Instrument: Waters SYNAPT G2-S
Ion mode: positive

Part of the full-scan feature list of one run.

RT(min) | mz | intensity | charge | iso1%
4.25 | 549.1811 | 3.8e2 | - | -
4.25 | 243.8974 | 2.4e2 | - | -
4.30 | 270.9049 | 3.8e2 | - | -
4.30 | 242.8920 | 3.7e2 | - | -
4.30 | 149.9531 | 2.6e2 | - | -
4.30 | 219.8985 | 2.5e2 | - | -
4.36 | 311.1474 | 4.1e2 | - | -
4.36 | 361.2191 | 3.4e2 | - | -
4.36 | 182.0590 | 2.9e2 | - | -
4.36 | 309.1638 | 2.6e2 | - | -
4.44 | 215.1277 | 2.2e3 | - | -
4.44 | 257.1372 | 5.8e2 | - | -
4.44 | 255.1589 | 2.2e2 | - | -
4.44 | 223.1303 | 1.8e2 | - | -
4.50 | 141.9718 | 1.1e3 | - | -
4.50 | 171.1006 | 9.8e2 | - | -
4.50 | 124.9918 | 5.6e2 | - | -
4.50 | 102.9546 | 4.0e2 | - | -
4.50 | 301.0723 | 3.5e2 | - | -
4.50 | 118.0653 | 2.9e2 | - | -
4.50 | 140.9879 | 2.4e2 | - | -
4.50 | 291.8560 | 1.9e2 | - | -
4.58 | 405.2431 | 3.8e2 | - | -
4.58 | 479.2846 | 2.1e2 | - | -
4.58 | 183.9322 | 1.2e2 | - | -
4.63 | 149.9071 | 7.8e2 | - | -
4.63 | 307.8613 | 6.5e2 | - | -
4.63 | 101.9402 | 5.6e2 | - | -
4.63 | 277.1031 | 5.1e2 | - | -
4.63 | 214.9186 | 4.7e2 | - | -
4.63 | 269.1375 | 3.0e2 | - | -
4.63 | 210.9422 | 2.9e2 | - | -
4.63 | 275.8915 | 2.8e2 | - | -
4.63 | 285.8821 | 2.3e2 | - | -
4.63 | 258.8856 | 2.3e2 | - | -
4.63 | 204.9500 | 1.8e2 | - | -
4.71 | 192.9489 | 1.9e3 | - | -
4.71 | 126.9719 | 1.8e3 | - | -
4.71 | 197.9119 | 9.0e2 | - | -
4.71 | 177.1276 | 5.7e2 | - | -
4.71 | 755.3649 | 3.6e2 | - | -
4.71 | 381.0785 | 3.3e2 | - | -
4.71 | 137.9643 | 3.2e2 | - | -
4.71 | 243.8856 | 2.8e2 | - | -
4.71 | 307.1529 | 2.5e2 | - | -
4.71 | 226.9524 | 2.4e2 | - | -
4.71 | 158.1182 | 2.3e2 | - | -
4.71 | 318.8533 | 1.6e2 | - | -
4.77 | 209.9284 | 1.6e3 | - | -
4.77 | 135.9928 | 5.6e2 | - | -
4.77 | 335.1828 | 3.6e2 | - | -
4.77 | 145.9299 | 3.4e2 | - | -
4.77 | 239.9586 | 2.4e2 | - | -
4.77 | 178.1233 | 2.3e2 | - | -
4.77 | 328.8775 | 1.8e2 | - | -
4.77 | 229.8820 | 1.2e2 | - | -
4.77 | 241.1406 | 1.1e2 | - | -
4.83 | 291.8612 | 4.0e2 | - | -
4.83 | 162.9392 | 3.0e2 | - | -
4.83 | 314.1638 | 2.4e2 | - | -
4.83 | 303.8866 | 2.2e2 | - | -
4.83 | 127.9785 | 2.1e2 | - | -
4.83 | 235.1692 | 1.7e2 | - | -
4.91 | 161.0954 | 5.0e2 | - | -
4.91 | 196.8868 | 4.3e2 | - | -
4.91 | 192.9367 | 4.0e2 | - | -
4.91 | 287.9224 | 3.6e2 | - | -
4.91 | 217.8599 | 3.3e2 | - | -
4.91 | 133.0657 | 2.9e2 | - | -
4.91 | 234.8653 | 2.8e2 | - | -
4.91 | 140.9921 | 2.5e2 | - | -
4.91 | 159.9619 | 2.2e2 | - | -
4.91 | 211.9264 | 2.0e2 | - | -
4.91 | 195.0998 | 1.9e2 | - | -
4.91 | 289.0618 | 1.9e2 | - | -
4.91 | 193.9381 | 1.8e2 | - | -
4.91 | 185.8854 | 1.6e2 | - | -
4.91 | 264.9029 | 1.5e2 | - | -
4.91 | 212.9192 | 1.3e2 | - | -
4.96 | 158.9619 | 1.6e3 | - | -
4.96 | 131.9508 | 7.5e2 | - | -
4.96 | 237.9367 | 4.6e2 | - | -
4.96 | 101.9621 | 2.9e2 | - | -
4.96 | 100.5107 | 2.8e2 | - | -
4.96 | 307.9415 | 2.2e2 | - | -
4.96 | 172.8630 | 2.0e2 | - | -
4.96 | 325.8721 | 1.4e2 | - | -
5.04 | 218.9286 | 2.7e3 | - | -
5.04 | 309.9371 | 1.4e3 | - | -
5.04 | 405.2455 | 7.3e2 | - | -
5.04 | 213.9229 | 7.0e2 | - | -
5.04 | 188.9382 | 6.6e2 | - | -
5.04 | 279.8629 | 5.3e2 | - | -
5.04 | 142.9865 | 2.9e2 | - | -
5.04 | 408.8523 | 2.1e2 | - | -
5.04 | 407.8259 | 2.0e2 | - | -
5.04 | 168.9253 | 1.9e2 | - | -
5.04 | 231.9596 | 1.5e2 | - | -
5.10 | 144.1035 | 7.2e2 | - | -
5.10 | 138.9641 | 5.3e2 | - | -
5.10 | 287.9184 | 4.5e2 | - | -
5.10 | 140.9948 | 3.3e2 | - | -
5.10 | 243.8975 | 2.6e2 | - | -
5.10 | 182.9335 | 2.3e2 | - | -
5.10 | 176.9334 | 2.2e2 | - | -
5.10 | 169.9148 | 2.2e2 | - | -
5.10 | 158.0040 | 1.8e2 | - | -
5.10 | 121.9582 | 1.6e2 | - | -
5.18 | 151.9227 | 2.6e3 | - | -
5.18 | 237.9411 | 4.3e2 | - | -
5.18 | 385.8424 | 4.0e2 | - | -
5.18 | 143.9597 | 2.9e2 | - | -
5.18 | 234.8628 | 2.8e2 | - | -
5.18 | 210.9278 | 2.8e2 | - | -
5.18 | 261.1299 | 2.1e2 | - | -
5.18 | 152.9784 | 1.9e2 | - | -
5.18 | 389.8131 | 1.8e2 | - | -
5.18 | 166.9332 | 1.6e2 | - | -
5.18 | 251.1253 | 1.0e2 | - | -
5.24 | 102.0137 | 6.3e2 | - | -
5.24 | 197.9172 | 5.3e2 | - | -
5.24 | 124.9664 | 4.1e2 | - | -
5.24 | 153.9181 | 3.0e2 | - | -
5.24 | 124.9765 | 2.1e2 | - | -
5.24 | 201.0730 | 2.0e2 | - | -
5.24 | 313.8854 | 1.5e2 | - | -
5.24 | 189.9471 | 1.4e2 | - | -
5.24 | 190.9512 | 1.4e2 | - | -
5.24 | 106.9920 | 9.9e1 | - | -
5.29 | 247.8945 | 6.5e2 | - | -
5.29 | 218.1063 | 1.2e2 | - | -
5.29 | 217.8935 | 1.2e2 | - | -
5.29 | 153.9478 | 1.1e2 | - | -
5.37 | 233.0792 | 2.5e3 | - | -
5.37 | 279.8667 | 5.5e2 | - | -
5.37 | 192.9246 | 5.0e2 | - | -
5.37 | 279.0961 | 5.0e2 | - | -
5.37 | 177.9021 | 4.9e2 | - | -
5.37 | 250.9545 | 4.0e2 | - | -
5.37 | 288.8634 | 3.1e2 | - | -
5.37 | 149.9275 | 2.1e2 | - | -
5.37 | 263.9073 | 2.1e2 | - | -
5.37 | 131.9683 | 1.8e2 | - | -
5.43 | 246.8947 | 5.6e2 | - | -
5.43 | 251.8994 | 5.4e2 | - | -
5.43 | 124.9564 | 5.4e2 | - | -
5.43 | 411.7592 | 2.9e2 | - | -
5.43 | 193.1291 | 2.8e2 | - | -
5.43 | 199.9430 | 2.0e2 | - | -
5.43 | 228.8851 | 1.9e2 | - | -
5.43 | 149.9548 | 1.7e2 | - | -
5.43 | 221.1619 | 1.6e2 | - | -
5.51 | 114.9717 | 1.3e3 | - | -
5.51 | 247.8925 | 5.4e2 | - | -
5.51 | 375.8507 | 2.7e2 | - | -
5.51 | 313.8808 | 2.7e2 | - | -
5.51 | 178.9102 | 2.7e2 | - | -
5.51 | 169.9328 | 2.1e2 | - | -
5.56 | 290.8586 | 1.5e3 | - | -
5.56 | 142.9667 | 1.2e3 | - | -
5.56 | 220.1126 | 4.5e2 | - | -
5.56 | 273.8892 | 4.0e2 | - | -
5.56 | 110.9613 | 3.4e2 | - | -
5.56 | 367.8276 | 2.8e2 | - | -
5.56 | 174.9386 | 2.5e2 | - | -
5.56 | 225.9099 | 2.1e2 | - | -
5.56 | 317.8535 | 1.9e2 | - | -
5.56 | 370.8367 | 1.1e2 | - | -
5.64 | 187.1272 | 6.2e2 | - | -
5.64 | 251.9074 | 2.8e2 | - | -
5.64 | 159.9666 | 2.4e2 | - | -
5.64 | 168.9162 | 2.3e2 | - | -
5.64 | 177.0920 | 1.6e2 | - | -
5.70 | 130.9668 | 2.3e3 | - | -
5.70 | 783.3968 | 5.4e2 | - | -
5.70 | 647.6667 | 5.3e2 | - | -
5.70 | 116.9724 | 3.5e2 | - | -
5.70 | 143.9817 | 2.9e2 | - | -
5.70 | 647.5108 | 2.4e2 | - | -
5.70 | 219.8981 | 2.1e2 | - | -
5.70 | 195.1226 | 2.0e2 | - | -
5.70 | 263.9042 | 1.8e2 | - | -
5.76 | 714.6981 | 1.3e3 | 2 | 110
5.76 | 777.3998 | 9.0e2 | - | -
5.76 | 449.2719 | 6.3e2 | - | -
5.76 | 658.4994 | 5.2e2 | - | -
5.76 | 653.3331 | 5.1e2 | - | -
5.76 | 201.8875 | 4.3e2 | - | -
5.76 | 210.9414 | 4.1e2 | - | -
5.76 | 219.9296 | 3.8e2 | - | -
5.76 | 220.9342 | 3.3e2 | - | -
5.76 | 385.8409 | 2.9e2 | - | -
5.76 | 288.9223 | 2.9e2 | - | -
5.76 | 243.8851 | 2.6e2 | - | -
5.76 | 124.0876 | 2.3e2 | - | -
5.76 | 221.1172 | 2.1e2 | - | -
5.84 | 720.0255 | 1.5e3 | 2 | 53
5.84 | 725.3578 | 7.6e2 | - | -
5.84 | 647.8399 | 4.8e2 | - | -
5.90 | 217.1054 | 9.6e2 | - | -
5.90 | 199.1808 | 8.9e2 | - | -
5.90 | 331.2095 | 7.8e2 | - | -
5.90 | 708.0279 | 7.2e2 | - | -
5.90 | 161.0980 | 2.4e2 | - | -
5.97 | 715.5368 | 2.7e3 | - | -
5.97 | 414.2711 | 4.8e2 | - | -
5.97 | 282.2221 | 4.1e2 | - | -
5.97 | 245.8814 | 2.8e2 | - | -
6.03 | 215.1255 | 7.2e2 | - | -
6.11 | 222.1464 | 1.5e3 | - | -
6.11 | 823.6272 | 1.1e3 | - | -
6.17 | 191.1045 | 1.4e3 | - | -
6.23 | 814.5293 | 2.5e3 | - | -
6.23 | 849.4276 | 2.5e3 | - | -
6.23 | 812.9290 | 2.4e3 | - | -
6.23 | 748.4977 | 2.2e3 | - | -
6.23 | 811.3998 | 2.1e3 | - | -
6.23 | 821.7429 | 1.7e3 | - | -
6.31 | 848.2052 | 2.3e3 | - | -
6.31 | 814.6140 | 1.3e3 | - | -
6.31 | 839.5198 | 1.2e3 | - | -
6.37 | 703.5731 | 2.6e3 | - | -
6.37 | 786.6479 | 1.2e3 | - | -
6.37 | 301.0760 | 7.1e2 | - | -
6.45 | 756.5513 | 2.5e3 | 1 | 57
6.45 | 830.5602 | 1.3e3 | - | -
6.51 | 167.9179 | 1.2e3 | - | -
6.51 | 315.1788 | 1.1e3 | - | -
6.59 | 183.9889 | 2.8e3 | - | -
6.59 | 832.5812 | 2.6e3 | 1 | 58
6.59 | 462.2669 | 2.2e3 | - | -
6.59 | 151.9226 | 1.0e3 | - | -
6.59 | 763.5910 | 1.0e3 | - | -
6.59 | 735.5717 | 1.0e3 | - | -
6.59 | 130.9666 | 9.4e2 | - | -
6.59 | 400.2709 | 7.1e2 | - | -
6.65 | 506.3588 | 2.2e3 | - | -
6.65 | 835.5983 | 2.1e3 | - | -
6.65 | 235.1309 | 2.0e3 | - | -
6.65 | 233.0785 | 1.4e3 | - | -
6.65 | 142.9670 | 8.5e2 | - | -
6.65 | 716.5164 | 7.9e2 | - | -
6.71 | 397.2302 | 2.1e3 | - | -
6.71 | 834.5987 | 1.9e3 | - | -
6.71 | 849.1413 | 1.5e3 | - | -
6.71 | 814.6753 | 1.4e3 | - | -
6.71 | 321.2098 | 1.2e3 | - | -
6.71 | 772.5816 | 1.1e3 | - | -
6.71 | 798.5418 | 1.1e3 | - | -
6.71 | 191.9408 | 8.5e2 | - | -
6.79 | 185.1157 | 1.4e3 | - | -
6.79 | 319.1924 | 1.3e3 | - | -
6.79 | 327.1784 | 1.1e3 | - | -
6.79 | 245.8943 | 8.7e2 | - | -
6.79 | 765.5245 | 4.4e2 | - | -
6.85 | 829.5482 | 1.6e3 | - | -
6.93 | 741.4587 | 2.5e3 | - | -
6.93 | 785.4835 | 1.9e3 | - | -
6.93 | 812.6201 | 1.1e3 | - | -
6.93 | 776.5571 | 9.9e2 | - | -
6.93 | 810.6541 | 9.8e2 | - | -
6.93 | 187.1269 | 7.4e2 | - | -
6.99 | 514.3012 | 2.7e3 | - | -
6.99 | 811.6572 | 1.3e3 | - | -
6.99 | 536.3148 | 1.3e3 | - | -
6.99 | 261.1470 | 1.2e3 | - | -
6.99 | 714.8684 | 7.1e2 | 3 | 104
6.99 | 243.8851 | 4.2e2 | - | -
7.07 | 173.0788 | 8.4e2 | - | -
7.07 | 801.6848 | 7.8e2 | - | -
7.13 | 171.1013 | 2.3e3 | - | -
7.13 | 815.6937 | 1.5e3 | - | -
7.13 | 399.7692 | 1.4e3 | - | -
7.13 | 184.8860 | 7.8e2 | - | -
7.13 | 220.1125 | 6.2e2 | - | -
7.19 | 609.3592 | 2.0e3 | - | -
7.27 | 412.7767 | 1.2e3 | - | -
7.33 | 594.8563 | 2.5e3 | 2 | 74
7.33 | 551.3341 | 1.4e3 | - | -
7.33 | 716.5220 | 1.3e3 | - | -
7.33 | 682.4058 | 8.1e2 | - | -
7.33 | 359.2033 | 7.9e2 | - | -
7.33 | 385.3332 | 5.8e2 | - | -
7.33 | 103.9559 | 5.6e2 | - | -
7.33 | 199.1802 | 5.3e2 | - | -
7.41 | 277.1413 | 1.8e3 | - | -
7.41 | 217.1051 | 1.2e3 | - | -
7.47 | 437.9229 | 1.7e3 | - | -
7.47 | 576.8733 | 1.4e3 | - | -
7.47 | 538.2802 | 1.1e3 | - | -
7.47 | 279.0937 | 8.5e2 | - | -
7.47 | 426.3171 | 6.8e2 | - | -
7.47 | 124.0873 | 5.9e2 | - | -
7.56 | 811.6089 | 2.2e3 | - | -
7.56 | 498.2897 | 1.3e3 | - | -
7.56 | 247.1307 | 1.3e3 | - | -
7.56 | 319.1931 | 1.2e3 | - | -
7.56 | 454.2631 | 1.1e3 | - | -
7.56 | 480.2780 | 1.1e3 | - | -
7.56 | 769.5568 | 8.2e2 | - | -
7.56 | 779.5763 | 6.5e2 | - | -
7.56 | 834.6088 | 5.4e2 | - | -
7.62 | 457.6035 | 2.4e3 | - | -
7.62 | 641.4079 | 1.8e3 | - | -
7.68 | 549.3222 | 2.1e3 | - | -
7.68 | 512.3017 | 1.2e3 | - | -
7.76 | 484.2897 | 2.4e3 | - | -
7.76 | 413.2655 | 2.3e3 | - | -
7.76 | 788.6706 | 1.5e3 | - | -
7.76 | 785.5812 | 1.4e3 | - | -
7.76 | 836.6100 | 1.1e3 | - | -
7.76 | 740.5207 | 1.1e3 | - | -
7.82 | 536.3280 | 2.6e3 | - | -
7.82 | 563.3390 | 1.8e3 | - | -
7.90 | 649.9204 | 2.6e3 | - | -
7.90 | 477.2735 | 2.5e3 | - | -
7.90 | 697.4265 | 1.6e3 | - | -
7.90 | 398.3412 | 1.2e3 | - | -
7.96 | 115.9644 | 2.8e3 | - | -
7.96 | 616.3632 | 2.6e3 | - | -
7.96 | 572.8351 | 2.5e3 | - | -
7.96 | 759.5722 | 2.4e3 | - | -
7.96 | 804.5592 | 2.3e3 | - | -
7.96 | 535.9869 | 1.9e3 | - | -
7.96 | 614.3730 | 1.7e3 | - | -
7.96 | 675.4170 | 1.6e3 | - | -
7.96 | 170.0967 | 1.5e3 | - | -
7.96 | 671.9319 | 1.3e3 | - | -
8.04 | 747.9604 | 2.8e3 | - | -
8.04 | 141.9837 | 2.4e3 | - | -
8.04 | 506.6376 | 2.1e3 | - | -
8.10 | 570.0110 | 2.6e3 | 3 | 79
8.10 | 734.5680 | 1.9e3 | - | -
8.16 | 124.9649 | 2.0e3 | - | -
10.11 | 805.5362 | 2.7e3 | - | -
10.11 | 827.1376 | 2.5e3 | - | -
10.17 | 758.0864 | 2.8e3 | - | -
10.25 | 848.0374 | 2.6e3 | - | -
10.25 | 827.0454 | 2.2e3 | - | -
10.31 | 811.3327 | 2.6e3 | - | -
10.40 | 767.5110 | 2.6e3 | - | -
10.40 | 819.7256 | 2.2e3 | - | -
10.46 | 782.3250 | 2.8e3 | - | -
10.46 | 813.7795 | 2.8e3 | - | -
10.46 | 836.7399 | 2.6e3 | - | -
10.46 | 786.1143 | 2.4e3 | - | -
10.46 | 775.2976 | 2.2e3 | - | -
10.54 | 684.4352 | 2.8e3 | - | -
10.54 | 779.3245 | 2.7e3 | - | -
10.54 | 836.9327 | 2.7e3 | - | -
10.54 | 728.4810 | 2.6e3 | - | -
10.54 | 749.5015 | 2.6e3 | - | -
10.54 | 722.9643 | 2.6e3 | - | -
10.54 | 784.2963 | 2.6e3 | - | -
10.54 | 781.8951 | 2.5e3 | - | -
10.54 | 809.3324 | 2.5e3 | - | -
10.60 | 770.6777 | 2.7e3 | - | -
10.66 | 842.7978 | 2.8e3 | - | -
10.66 | 801.3182 | 2.7e3 | - | -
10.66 | 753.9862 | 2.7e3 | - | -
10.66 | 818.9328 | 2.7e3 | - | -
10.66 | 739.2808 | 2.6e3 | - | -
10.66 | 678.4384 | 2.6e3 | - | -
10.66 | 758.8724 | 2.5e3 | - | -
10.66 | 824.0382 | 2.2e3 | - | -
10.74 | 737.6735 | 2.7e3 | - | -
10.74 | 750.2631 | 2.6e3 | - | -
10.80 | 716.8602 | 2.7e3 | - | -
10.80 | 747.8887 | 2.5e3 | - | -
10.80 | 835.3559 | 2.2e3 | - | -
10.88 | 846.5302 | 2.8e3 | - | -
10.88 | 729.4529 | 2.6e3 | - | -
10.88 | 738.2973 | 2.5e3 | - | -
10.88 | 695.4460 | 2.1e3 | - | -
10.88 | 704.9529 | 2.0e3 | - | -
10.94 | 757.6861 | 2.8e3 | - | -
10.94 | 792.3188 | 2.6e3 | - | -
11.02 | 793.5328 | 2.7e3 | - | -
11.02 | 748.8839 | 2.7e3 | - | -
11.02 | 771.8283 | 2.5e3 | - | -
11.02 | 740.2709 | 2.5e3 | - | -
11.02 | 731.6722 | 2.5e3 | - | -
11.02 | 808.5063 | 2.4e3 | - | -
11.02 | 788.7194 | 2.2e3 | - | -
11.08 | 781.2957 | 2.8e3 | - | -
11.08 | 727.2820 | 2.5e3 | - | -
11.08 | 787.1026 | 2.5e3 | - | -
11.08 | 706.4712 | 2.2e3 | - | -
11.08 | 714.4733 | 2.1e3 | - | -
11.14 | 753.3032 | 2.7e3 | - | -
11.14 | 706.4469 | 2.6e3 | - | -
11.14 | 709.4636 | 2.6e3 | - | -
11.14 | 780.4966 | 2.5e3 | - | -
11.14 | 740.0850 | 2.4e3 | - | -
11.14 | 830.9324 | 2.0e3 | - | -
11.28 | 684.4479 | 2.8e3 | - | -
11.28 | 728.4574 | 2.6e3 | - | -
11.28 | 717.9552 | 2.4e3 | - | -
11.28 | 775.4868 | 2.3e3 | - | -
11.28 | 759.9847 | 2.3e3 | - | -
